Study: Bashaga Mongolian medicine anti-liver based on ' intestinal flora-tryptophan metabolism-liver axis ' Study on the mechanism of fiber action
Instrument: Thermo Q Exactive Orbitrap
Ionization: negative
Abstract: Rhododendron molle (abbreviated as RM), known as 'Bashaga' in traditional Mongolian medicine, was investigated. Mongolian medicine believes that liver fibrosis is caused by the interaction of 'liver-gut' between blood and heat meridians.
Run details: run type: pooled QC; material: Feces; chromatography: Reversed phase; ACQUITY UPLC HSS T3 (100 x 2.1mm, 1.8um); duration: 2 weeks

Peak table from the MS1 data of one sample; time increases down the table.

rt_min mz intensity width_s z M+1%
10.78 380.3167 2.0e5 13 1 28
10.78 323.8132 9.6e4 13 - -
10.78 667.3870 6.3e4 13 - -
10.78 130.0399 5.4e4 30 - -
10.78 592.2496 4.3e4 19 - -
10.78 408.8867 3.7e4 38 - -
10.82 284.8411 2.4e5 23 1 24
10.82 324.2542 1.6e5 11 - -
10.82 146.9204 1.3e5 15 - -
10.82 523.3050 6.2e4 17 - -
10.82 212.9102 6.0e4 28 - -
10.82 199.9110 4.5e4 62 - -
10.82 266.9847 4.5e4 15 - -
10.82 397.8136 3.4e4 17 - -
10.82 503.8933 3.3e4 34 - -
10.82 100.9596 3.2e4 21 - -
10.82 157.0107 3.0e4 19 - -
10.86 115.9152 1.6e5 49 - -
10.86 244.8485 4.3e4 23 - -
10.86 376.8528 4.1e4 49 - -
10.86 493.7683 3.8e4 15 - -
10.86 520.8831 3.3e4 13 - -
10.89 490.1514 4.6e5 11 1 34
10.89 368.3168 3.8e5 6 - -
10.89 480.2421 2.5e5 8 - -
10.89 464.1354 2.4e5 11 1 36
10.89 316.9476 1.7e5 8 - -
10.89 517.2623 1.6e5 6 1 40
10.89 269.2122 1.6e5 8 - -
10.89 635.4164 1.3e5 6 - -
10.89 406.0213 1.1e5 6 - -
10.89 157.9696 8.7e4 8 - -
10.89 469.9125 6.2e4 13 - -
10.89 602.2405 6.0e4 13 - -
10.89 377.1061 5.4e4 8 - -
10.89 352.9053 5.1e4 13 - -
10.89 117.0179 4.9e4 19 - -
10.89 306.9191 4.9e4 8 - -
10.89 183.9335 4.8e4 17 - -
10.89 274.8855 4.7e4 28 - -
